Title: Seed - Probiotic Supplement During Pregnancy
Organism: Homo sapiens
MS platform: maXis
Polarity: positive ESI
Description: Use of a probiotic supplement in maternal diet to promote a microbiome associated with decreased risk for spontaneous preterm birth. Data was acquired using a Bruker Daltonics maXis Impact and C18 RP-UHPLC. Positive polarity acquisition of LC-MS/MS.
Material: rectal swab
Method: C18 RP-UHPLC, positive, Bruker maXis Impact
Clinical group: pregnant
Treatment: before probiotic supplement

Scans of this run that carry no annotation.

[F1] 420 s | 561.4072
89.0613 1
133.0893 2
177.1149 1
385.1864 1
558.3508 3
558.8453 2
559.3509 1
561.4067 100

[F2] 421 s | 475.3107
472.2991 3
472.8048 2
473.3491 100
475.3100 70

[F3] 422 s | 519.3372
516.3301 2
517.3765 73
519.3365 100

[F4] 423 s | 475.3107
89.0601 2
133.0886 2
472.3011 4
472.8017 5
473.3492 74
475.3095 100

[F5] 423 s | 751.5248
751.5243 100

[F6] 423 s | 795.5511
795.5513 100

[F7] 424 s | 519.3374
89.0593 1
102.0692 1
133.0876 2
516.3270 2
516.8253 2
517.3755 14
517.8297 1
519.3368 100

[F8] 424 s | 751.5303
751.5305 100

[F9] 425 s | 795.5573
795.5576 100

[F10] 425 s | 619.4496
393.9769 1
415.9774 1
455.9949 1
476.0010 1
477.9968 1
540.0157 4
558.0284 1
617.4340 1
619.4492 100

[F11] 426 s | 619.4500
477.9967 1
540.0151 2
558.0239 1
619.4495 100

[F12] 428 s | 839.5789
837.5632 1
839.5782 100

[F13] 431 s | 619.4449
540.0109 1
619.4448 100

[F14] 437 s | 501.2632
158.9821 2
215.0459 24
216.0499 3
233.0573 2
269.0563 2
271.0742 3
289.0826 1
315.0612 2
327.1361 5
343.1303 6
345.1465 5
371.1266 11
372.1336 2
389.1377 4
399.1942 8
400.2015 2
401.2094 9
402.2088 2
427.1884 10
428.1941 1
443.3365 1
445.2000 24
446.2036 6
447.2056 1
498.3238 2
499.2956 1
499.3640 4
501.2621 100

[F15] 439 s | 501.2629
215.0454 24
285.1057 12
321.1231 15
325.2017 24
343.1351 15
371.1214 24
399.1959 30
401.2057 13
427.1906 12
428.1870 11
443.3334 49
444.3448 11
445.2022 35
446.2086 14
485.3570 12
499.3149 14
499.3636 78
501.2644 100

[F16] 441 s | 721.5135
445.2334 2
719.4999 1
721.5123 100

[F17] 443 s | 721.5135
445.2349 1
718.4683 1
719.4960 1
721.5122 100

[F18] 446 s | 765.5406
763.4647 1
765.5383 100

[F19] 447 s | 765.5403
191.1096 1
317.2056 1
337.1048 1
367.1935 1
453.3443 1
763.4503 1
763.5087 1
765.5401 100

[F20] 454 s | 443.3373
107.0869 5
109.1018 5
133.1013 12
315.0963 6
343.1666 6
441.3013 7
443.3381 100

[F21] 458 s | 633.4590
261.1121 7
262.1152 9
409.1334 5
410.1320 5
508.1939 4
630.2452 29
630.4157 4
631.2505 11
631.4243 49
633.4590 100

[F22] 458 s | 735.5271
615.4378 3
616.4399 2
689.3594 1
714.3976 1
732.4988 2
733.4258 1
733.4783 2
733.5115 3
735.5286 100

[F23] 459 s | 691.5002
337.1142 1
670.3889 1
688.4491 1
688.9217 1
689.3831 2
689.4398 3
689.9237 1
691.5008 100

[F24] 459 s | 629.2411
133.0867 4
261.1108 31
287.0862 4
409.1278 36
410.1317 12
507.2038 12
508.2032 5
626.3398 13
627.3693 8
627.4410 9
629.2377 100

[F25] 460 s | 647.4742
337.1063 3
644.4465 1
645.4555 3
647.4738 100

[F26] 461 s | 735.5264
732.5021 3
732.9606 1
733.4587 3
733.9617 1
735.5286 100

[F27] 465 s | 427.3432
109.0307 2
125.0606 3
125.0974 8
135.0795 2
151.0763 11
161.0629 2
161.1337 2
174.1371 2
179.0701 9
197.0819 15
198.0865 4
207.0687 5
225.0765 20
425.3593 3
427.3416 100

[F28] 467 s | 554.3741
133.0891 4
511.3220 2
517.3301 5
551.3568 5
551.6329 2
552.3816 2
554.3734 100

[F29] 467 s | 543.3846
117.0930 48
365.1366 42
389.2486 52
447.3064 100
503.3117 53
541.3508 99
541.4076 60

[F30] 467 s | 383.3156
111.0379 6
129.0471 9
145.0454 5
347.2880 5
363.3221 8
381.3315 34
383.3158 100

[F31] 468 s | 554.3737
340.3222 2
551.3631 3
551.6425 3
552.3627 3
554.3734 100

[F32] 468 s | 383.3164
127.0304 5
145.0442 4
363.3210 7
381.2909 4
381.3311 37
383.3148 100

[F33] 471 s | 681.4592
133.0865 5
337.1084 9
338.1122 8
365.1367 27
678.4832 35
679.3730 6
679.4384 11
681.4589 100

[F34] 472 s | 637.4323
325.2010 4
337.1052 3
519.2730 4
633.4645 4
634.4598 13
635.4195 7
637.4319 100

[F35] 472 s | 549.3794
546.4048 5
547.3699 4
549.3801 100

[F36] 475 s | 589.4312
201.1696 1
393.3540 2
394.3551 1
411.3654 3
586.3906 1
587.2896 1
587.3650 1
587.4226 2
587.8773 1
589.4323 100

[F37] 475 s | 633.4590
630.8996 5
631.4228 45
633.4551 100

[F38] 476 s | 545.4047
115.0762 1
543.3254 1
543.3865 2
545.4062 100

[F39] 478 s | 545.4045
387.2456 5
543.3538 5
545.4058 100

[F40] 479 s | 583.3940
365.1393 3
581.2927 4
583.3964 100

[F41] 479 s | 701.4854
337.1033 5
698.3966 4
699.4189 4
699.4743 8
701.4861 100

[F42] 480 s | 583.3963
523.3458 2
581.2972 2
581.3995 4
583.3940 100

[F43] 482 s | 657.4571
654.3723 4
655.3817 4
655.4525 11
657.4583 100

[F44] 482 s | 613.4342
610.3564 7
610.4125 6
611.3456 10
611.4076 10
613.4309 100

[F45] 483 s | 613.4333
393.3567 4
412.3639 5
610.3459 13
610.4083 7
611.3452 6
611.4094 12
613.4336 100

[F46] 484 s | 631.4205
628.4612 4
629.4142 10
629.4614 38
631.4223 100

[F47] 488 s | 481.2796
425.2146 12
443.3154 5
479.3379 9
481.2791 100

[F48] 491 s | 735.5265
216.9187 3
349.2000 2
733.5145 4
735.5270 100

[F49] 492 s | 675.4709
337.1033 3
365.1400 6
672.4411 3
672.9431 2
673.3958 2
673.4693 5
673.9384 2
675.4684 100

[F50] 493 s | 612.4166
167.0693 4
179.0708 3
203.0167 2
269.1381 5
283.2671 5
317.1749 2
389.1796 2
609.3406 12
609.4149 2
609.4834 2
610.3553 6
612.4183 100

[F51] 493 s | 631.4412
628.4373 1
629.4595 4
631.4420 100
